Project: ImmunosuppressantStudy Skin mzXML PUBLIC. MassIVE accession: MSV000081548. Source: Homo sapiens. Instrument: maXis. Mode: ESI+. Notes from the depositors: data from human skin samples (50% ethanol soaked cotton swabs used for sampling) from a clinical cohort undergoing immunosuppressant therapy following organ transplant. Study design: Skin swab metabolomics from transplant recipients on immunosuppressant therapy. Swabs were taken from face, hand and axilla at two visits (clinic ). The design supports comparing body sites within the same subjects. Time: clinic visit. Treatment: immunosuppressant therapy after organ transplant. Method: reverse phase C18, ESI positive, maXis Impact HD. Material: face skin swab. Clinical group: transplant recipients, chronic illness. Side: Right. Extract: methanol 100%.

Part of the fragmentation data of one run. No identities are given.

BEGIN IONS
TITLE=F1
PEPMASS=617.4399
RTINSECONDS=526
95.0843 3
269.2460 4
283.2637 12
309.2020 4
331.1517 11
332.1604 3
333.1685 22
334.1704 4
362.2048 5
363.2143 6
411.3600 5
412.3624 3
615.4218 22
617.4392 100
END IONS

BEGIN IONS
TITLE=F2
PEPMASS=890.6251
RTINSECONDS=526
133.0846 33
163.1091 23
167.1044 25
189.0760 20
228.2049 20
283.1179 20
283.2579 26
307.2629 40
308.2624 27
575.4022 21
886.6929 27
887.6235 55
888.6069 56
890.6216 100
END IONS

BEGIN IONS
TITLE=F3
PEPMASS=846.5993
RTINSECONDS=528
175.1332 5
227.2008 26
228.2039 19
229.2065 7
363.1675 4
535.3920 4
545.4188 6
842.6044 4
843.5933 16
843.8905 5
844.2376 6
844.5687 14
844.6289 9
846.6003 100
END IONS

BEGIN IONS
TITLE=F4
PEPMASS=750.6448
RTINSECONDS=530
227.2008 89
228.2039 13
255.2323 43
256.2354 10
269.2477 24
270.2495 5
283.2638 100
284.2674 19
750.6409 7
END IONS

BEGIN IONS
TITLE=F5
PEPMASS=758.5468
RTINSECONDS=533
183.1024 3
227.2010 8
228.2043 5
229.2050 5
283.2639 2
309.2767 3
401.2266 3
411.3664 2
431.2708 2
501.2767 7
755.6032 29
756.5344 2
756.6014 19
758.5459 100
END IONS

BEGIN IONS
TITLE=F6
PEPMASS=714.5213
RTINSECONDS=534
227.2005 4
228.2038 2
711.5735 5
712.5751 4
714.5209 100
END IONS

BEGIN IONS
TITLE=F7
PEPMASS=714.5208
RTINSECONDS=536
133.1038 8
241.1445 7
309.2768 10
361.2368 7
429.2624 9
431.2745 8
432.2782 8
433.2190 7
459.2713 7
461.2551 8
711.4796 10
711.5729 100
712.5767 68
714.5192 75
END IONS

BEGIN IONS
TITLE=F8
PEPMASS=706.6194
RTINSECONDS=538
227.2025 5
255.2325 41
256.2356 9
269.2491 26
283.2639 100
284.2679 14
449.2852 5
703.5096 4
706.6142 4
END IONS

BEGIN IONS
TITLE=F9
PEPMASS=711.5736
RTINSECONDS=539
137.1006 1
233.1128 1
255.2327 3
256.2395 3
269.2516 2
271.2564 1
283.2629 5
284.2664 4
285.1823 1
285.2695 2
429.2661 2
708.5112 1
709.5206 1
711.5745 100
END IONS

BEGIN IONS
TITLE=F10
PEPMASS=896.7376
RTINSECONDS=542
117.0920 5
133.0840 6
175.1320 6
177.1130 4
255.2313 47
256.2360 17
269.2484 21
270.2498 7
283.2626 100
284.2666 22
297.2767 7
469.3261 6
470.3317 6
896.7358 23
END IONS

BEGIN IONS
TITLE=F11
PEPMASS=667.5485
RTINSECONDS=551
255.2318 1
256.2370 2
257.2414 1
270.2484 1
271.2563 1
283.2631 2
284.2675 4
285.2708 2
311.2985 1
385.2036 1
385.2334 2
386.2326 1
401.2293 1
667.5484 100
END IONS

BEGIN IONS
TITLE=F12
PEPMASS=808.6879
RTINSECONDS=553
253.2176 4
255.2327 37
256.2337 9
269.2480 25
270.2507 5
283.2638 100
284.2662 24
297.2781 11
808.6888 12
END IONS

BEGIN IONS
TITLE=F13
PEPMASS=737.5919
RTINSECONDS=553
133.1014 3
149.0970 3
199.1748 3
227.1998 3
281.2484 5
282.2520 4
283.2563 3
307.1884 3
308.1533 3
345.2035 3
445.2896 5
735.4869 4
735.5658 4
737.5906 100
END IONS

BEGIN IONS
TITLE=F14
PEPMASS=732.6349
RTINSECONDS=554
95.0844 4
121.1007 4
219.2118 6
267.2314 11
281.2478 100
282.2527 16
295.2626 8
309.2783 12
417.2260 6
449.2880 4
475.3018 4
729.5262 14
730.5294 10
732.6348 6
END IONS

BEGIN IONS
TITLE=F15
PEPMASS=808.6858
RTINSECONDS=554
255.2319 34
256.2343 7
269.2478 27
270.2499 6
283.2632 100
284.2663 21
297.2775 7
808.6852 12
END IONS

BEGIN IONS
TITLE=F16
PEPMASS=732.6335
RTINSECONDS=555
99.0437 5
219.2104 7
255.2335 7
267.2310 9
281.2477 100
282.2502 17
295.2612 14
309.2798 7
391.2462 8
417.2234 6
419.2405 7
729.5262 15
730.5267 19
732.6226 7
END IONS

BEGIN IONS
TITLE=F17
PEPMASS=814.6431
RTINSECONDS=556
99.0783 2
181.0809 2
255.2332 4
269.2510 2
283.2613 8
284.2658 11
285.2657 4
501.2787 2
503.2954 3
555.3712 2
811.5802 7
812.6016 5
812.6883 3
814.6432 100
END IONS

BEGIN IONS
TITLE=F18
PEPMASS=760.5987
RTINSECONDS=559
203.1279 2
227.2000 4
255.2302 6
269.2503 6
281.2468 4
283.2621 18
284.2664 2
293.1750 2
307.2632 3
431.2774 2
756.5184 2
757.5397 4
758.5620 3
760.5981 100
END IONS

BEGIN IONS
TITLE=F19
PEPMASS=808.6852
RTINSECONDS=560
185.1532 7
227.2003 100
228.2042 26
255.2326 51
256.2361 8
269.2474 16
281.2481 74
282.2538 16
283.2633 96
284.2676 15
297.2838 7
805.5719 8
806.5750 8
806.6314 10
END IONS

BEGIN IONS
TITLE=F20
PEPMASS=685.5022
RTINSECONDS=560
281.2479 25
282.2549 4
295.2611 4
309.2793 28
310.2803 5
347.2165 7
399.2120 6
401.2288 100
402.2334 27
431.2748 6
683.4874 5
685.4999 48
END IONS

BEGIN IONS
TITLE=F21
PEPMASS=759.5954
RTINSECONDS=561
227.1998 4
255.1517 1
255.2298 2
255.2726 1
281.2482 4
283.2614 1
314.3120 1
411.3605 1
431.2785 1
447.2694 1
756.5323 1
757.0358 1
757.5569 3
759.5961 100
END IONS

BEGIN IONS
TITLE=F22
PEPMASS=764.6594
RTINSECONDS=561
227.2007 29
255.2327 36
256.2358 8
269.2484 27
281.2469 21
283.2632 100
284.2661 18
297.2787 7
760.5978 10
761.6008 23
762.6016 8
764.6574 10
END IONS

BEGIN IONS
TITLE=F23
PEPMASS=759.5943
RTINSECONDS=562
117.0907 1
227.2014 8
228.2023 2
255.2306 3
281.2489 4
283.2630 5
307.2625 2
335.2943 1
411.3636 1
419.2395 1
447.2787 1
449.2804 1
757.5557 5
759.5946 100
END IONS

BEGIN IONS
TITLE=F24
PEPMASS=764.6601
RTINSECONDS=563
227.2002 8
255.2316 33
256.2353 8
269.2471 25
270.2508 4
283.2638 100
284.2667 20
297.2791 6
761.5990 5
764.6609 9
END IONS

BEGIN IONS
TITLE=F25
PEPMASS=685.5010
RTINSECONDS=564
219.2125 6
267.2290 6
281.2475 43
282.2532 7
295.2643 5
317.1768 6
401.2296 100
402.2326 21
403.2384 8
431.2766 5
682.5273 5
683.4878 8
685.4999 56
END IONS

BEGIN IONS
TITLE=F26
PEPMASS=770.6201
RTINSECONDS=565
227.1294 2
256.2345 2
283.2616 5
284.2663 4
285.2697 4
286.2744 3
289.1414 2
483.2638 3
485.2870 7
486.2882 3
605.4827 2
767.5696 3
768.5770 4
770.6204 100
END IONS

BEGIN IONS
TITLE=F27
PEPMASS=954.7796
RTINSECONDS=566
87.0444 6
117.0910 5
175.1323 5
177.1137 5
197.2274 4
203.1271 5
269.2482 21
283.2633 100
284.2671 24
285.2715 6
311.2940 10
954.7780 22
END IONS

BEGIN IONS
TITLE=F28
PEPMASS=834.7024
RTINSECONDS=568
121.1023 5
135.1181 6
219.2132 7
220.2141 6
263.2338 4
281.2474 100
282.2518 19
295.2623 7
309.2785 15
310.2780 5
831.6139 7
832.6083 10
834.6977 17
END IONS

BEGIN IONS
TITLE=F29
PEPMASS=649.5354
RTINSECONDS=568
95.0870 3
149.0962 5
197.1589 3
225.0702 3
279.1543 3
311.2823 4
361.2367 3
363.2146 6
400.2347 3
646.5092 3
647.3652 3
647.4843 63
647.7394 5
649.5359 100
END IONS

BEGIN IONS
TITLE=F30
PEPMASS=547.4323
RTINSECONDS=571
263.1618 100
264.1658 17
547.4320 23
END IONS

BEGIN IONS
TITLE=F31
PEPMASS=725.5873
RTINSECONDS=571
149.0949 1
255.2275 2
256.2363 2
257.2413 1
269.2433 2
283.2623 4
284.2677 5
285.2707 2
359.2188 1
377.2350 2
417.2239 1
469.2912 2
470.2993 1
725.5876 100
END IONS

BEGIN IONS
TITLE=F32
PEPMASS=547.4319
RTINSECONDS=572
263.1617 100
264.1652 16
547.4305 16
END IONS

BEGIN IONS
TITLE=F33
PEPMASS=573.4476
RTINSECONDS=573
227.1997 8
233.1139 100
234.1192 18
255.2314 19
261.1469 11
263.1603 90
264.1663 13
269.2499 18
283.2638 76
284.2709 11
290.1822 9
291.1911 50
292.1942 9
573.4468 55
END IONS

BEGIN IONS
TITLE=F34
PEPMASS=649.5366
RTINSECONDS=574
93.0687 3
147.1211 3
249.1830 4
282.2484 3
283.2641 6
361.2336 4
362.2383 6
363.2166 13
364.2136 3
367.2247 4
646.4687 3
646.5016 4
647.4870 39
649.5377 100
END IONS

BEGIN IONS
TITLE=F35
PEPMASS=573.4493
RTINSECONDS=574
231.1054 9
233.1148 23
234.1176 11
241.2150 18
255.2326 47
256.2374 13
261.1480 10
263.1633 44
264.1632 13
269.2456 25
283.2639 100
284.2667 26
571.4324 13
573.4476 49
END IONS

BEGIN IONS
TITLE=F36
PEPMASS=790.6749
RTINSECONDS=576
87.0444 4
121.1011 7
133.0858 5
281.2480 100
282.2509 21
295.2612 14
309.2766 10
310.2879 4
787.5616 7
788.5726 7
790.6729 7
END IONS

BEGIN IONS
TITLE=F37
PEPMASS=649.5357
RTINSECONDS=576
213.1316 6
253.2152 7
255.2306 13
267.2337 10
269.2455 5
281.2457 5
283.2613 11
307.1850 5
363.2127 18
364.2232 6
601.4313 5
646.4366 6
647.4868 100
649.5363 50
END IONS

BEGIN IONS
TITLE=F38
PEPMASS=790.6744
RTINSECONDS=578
95.0882 9
125.0973 9
149.1299 11
253.2212 13
267.2308 9
281.2450 100
282.2479 17
310.2913 10
335.1775 10
447.2650 9
449.2881 10
503.2990 11
787.5793 35
788.5778 17
END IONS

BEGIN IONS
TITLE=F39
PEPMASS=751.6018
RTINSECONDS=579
95.0860 4
101.0691 3
151.1120 5
227.2003 3
251.1632 3
281.1982 4
281.2487 3
296.2614 5
309.2787 8
310.2779 5
311.2844 5
748.5603 5
749.5716 6
751.6022 100
END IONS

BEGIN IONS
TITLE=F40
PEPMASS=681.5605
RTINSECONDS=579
175.1302 2
189.1265 2
241.2153 2
242.2146 2
255.2329 4
256.2364 2
269.2445 2
270.2454 2
283.2615 5
284.2635 3
285.2686 2
345.2021 2
401.2292 4
681.5607 100
END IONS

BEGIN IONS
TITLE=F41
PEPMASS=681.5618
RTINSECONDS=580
227.2002 1
241.2169 3
255.2312 4
256.2369 3
269.2482 2
270.2509 2
283.2622 5
284.2682 3
285.2694 1
345.2365 2
397.2729 2
399.2154 3
495.2641 1
681.5623 100
END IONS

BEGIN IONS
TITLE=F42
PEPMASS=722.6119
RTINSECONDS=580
227.1998 17
228.2037 4
241.2180 7
255.2312 100
256.2361 18
283.2613 8
722.6086 5
END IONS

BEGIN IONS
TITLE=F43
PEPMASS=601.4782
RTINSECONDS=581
161.1315 4
261.1461 100
262.1501 28
263.1622 61
264.1659 10
265.1673 4
281.2473 5
283.2641 9
289.1733 5
309.2769 23
310.2808 7
345.2032 6
347.2221 6
601.4771 35
END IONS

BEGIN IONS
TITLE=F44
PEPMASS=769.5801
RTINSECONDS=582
227.2025 6
228.2070 7
283.2632 4
284.2665 5
307.2613 8
443.3542 3
485.2901 21
486.2926 10
487.3017 3
513.3045 3
515.3332 5
517.3514 3
767.5322 5
769.5795 100
END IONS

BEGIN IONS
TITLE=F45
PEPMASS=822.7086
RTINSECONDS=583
255.2323 7
269.2494 27
270.2539 5
283.2657 100
284.2697 22
285.2712 4
297.2802 7
311.2975 9
822.7115 11
END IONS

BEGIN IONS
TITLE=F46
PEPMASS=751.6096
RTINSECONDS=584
253.2202 7
267.2354 6
281.2484 64
282.2530 19
283.2598 5
310.2858 5
343.2321 4
413.2661 4
441.2368 5
467.2881 4
587.4653 4
748.5514 7
749.5769 11
751.6099 100
END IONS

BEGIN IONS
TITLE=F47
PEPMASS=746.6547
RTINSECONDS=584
121.1007 6
177.1147 6
219.2100 7
253.2197 8
267.2360 7
281.2495 100
282.2526 28
295.2667 6
296.2660 5
309.2826 8
417.2221 6
461.2888 6
743.5506 10
744.5624 12
END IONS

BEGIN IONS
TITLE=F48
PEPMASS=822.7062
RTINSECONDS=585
255.2336 6
269.2489 20
270.2527 4
283.2649 100
284.2683 19
297.2799 5
311.2953 10
822.7058 9
END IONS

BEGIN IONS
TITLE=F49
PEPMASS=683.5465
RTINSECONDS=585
111.0795 4
151.1140 4
207.1365 4
245.1513 3
255.2352 5
256.2361 6
293.1743 5
319.2290 4
345.2474 4
363.2577 4
431.2780 16
681.4599 4
681.5654 33
683.5460 100
END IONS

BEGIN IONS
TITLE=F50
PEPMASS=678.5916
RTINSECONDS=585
117.0935 4
227.1988 21
228.2047 6
241.2182 4
255.2333 100
256.2370 19
269.2479 14
283.2646 35
284.2669 8
363.2157 11
495.2783 4
675.5177 14
676.5166 6
END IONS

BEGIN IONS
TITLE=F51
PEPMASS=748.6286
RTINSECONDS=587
135.1184 10
219.2115 8
227.2014 17
253.2159 25
254.2229 10
267.2330 11
268.2350 6
281.2482 100
282.2505 26
309.2793 7
325.2752 7
745.5611 12
746.5718 7
748.6292 9
END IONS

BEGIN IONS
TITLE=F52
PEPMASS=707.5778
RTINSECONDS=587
253.2167 7
281.2486 40
282.2497 13
283.2617 31
284.2682 9
309.2808 6
310.2848 10
311.2917 11
312.3015 4
345.2440 5
361.2386 7
704.5312 7
705.5297 5
707.5778 100
END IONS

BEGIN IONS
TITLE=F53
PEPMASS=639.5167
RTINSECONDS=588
227.2021 2
229.2043 1
255.2330 5
256.2343 2
257.2411 2
283.2610 3
347.2195 2
485.4039 2
637.5361 31
639.5160 100
END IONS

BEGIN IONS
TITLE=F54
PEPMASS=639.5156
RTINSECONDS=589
255.2317 4
637.5358 79
639.5164 100
END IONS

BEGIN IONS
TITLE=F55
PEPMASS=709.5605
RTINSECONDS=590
151.1134 3
153.0898 3
223.1317 3
267.1598 3
279.1579 3
282.2482 2
283.2512 2
297.1679 3
361.2363 6
363.2502 2
401.2296 15
429.2645 3
707.5767 45
709.5578 100
END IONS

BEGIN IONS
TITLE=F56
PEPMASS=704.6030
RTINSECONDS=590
219.2126 7
253.2153 10
267.2326 6
281.2467 100
282.2502 17
283.2615 5
295.2631 7
309.2790 12
310.2809 5
361.2374 5
391.2469 8
392.2486 6
701.5296 7
702.5538 5
END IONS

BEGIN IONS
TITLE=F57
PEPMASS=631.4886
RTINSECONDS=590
227.1987 6
255.2307 46
256.2343 8
269.2463 20
270.2448 6
283.2628 87
284.2673 13
297.2776 5
319.1869 7
345.2376 9
347.2196 100
348.2209 27
412.3629 6
631.4899 16
END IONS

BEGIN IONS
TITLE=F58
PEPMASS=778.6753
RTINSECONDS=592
227.2019 5
255.2318 49
256.2348 5
269.2475 39
270.2495 5
283.2630 100
284.2661 22
297.2773 7
311.2933 11
778.6689 9
END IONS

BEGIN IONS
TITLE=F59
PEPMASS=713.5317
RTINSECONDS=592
281.2539 5
399.2131 6
401.2291 100
402.2321 36
429.2583 7
431.2777 22
587.4624 8
588.4573 7
710.5577 6
711.5394 5
713.5307 48
END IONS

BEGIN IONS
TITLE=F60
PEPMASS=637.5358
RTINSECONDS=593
95.0848 1
129.0934 1
255.2316 2
256.2347 2
257.2387 1
270.2560 1
283.2649 3
284.2645 3
309.2770 1
311.2911 2
327.1945 1
635.3249 1
635.4845 2
637.5349 100
END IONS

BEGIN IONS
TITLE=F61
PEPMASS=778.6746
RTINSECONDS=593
255.2317 8
269.2468 18
283.2628 100
284.2657 20
297.2784 5
311.2937 11
312.2976 5
778.6754 7
END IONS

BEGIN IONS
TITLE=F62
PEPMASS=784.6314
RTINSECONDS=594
117.0844 3
235.1320 3
251.1192 3
256.2358 4
270.2482 4
283.2621 8
284.2698 3
445.2522 5
471.3097 3
472.3181 3
485.2778 6
525.3388 4
781.5905 3
784.6321 100
END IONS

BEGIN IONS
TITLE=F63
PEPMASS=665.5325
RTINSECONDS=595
93.0729 1
149.0961 2
155.1064 2
163.0725 2
195.1014 2
199.1483 2
281.2456 4
311.2928 4
411.3034 2
662.4999 2
662.5570 2
663.4079 1
663.5536 20
665.5317 100
END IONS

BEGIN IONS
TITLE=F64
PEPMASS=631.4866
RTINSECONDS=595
209.0794 12
255.2317 8
256.2340 4
283.2639 23
284.2657 6
347.2190 100
348.2232 26
349.2241 6
631.4863 24
END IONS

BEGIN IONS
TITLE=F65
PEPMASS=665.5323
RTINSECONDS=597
81.0753 6
101.0962 6
147.0101 5
167.1028 8
205.1661 7
239.1283 9
265.1489 5
309.1992 5
309.2776 14
311.2950 7
551.3374 8
663.4706 7
663.5521 34
665.5343 100
END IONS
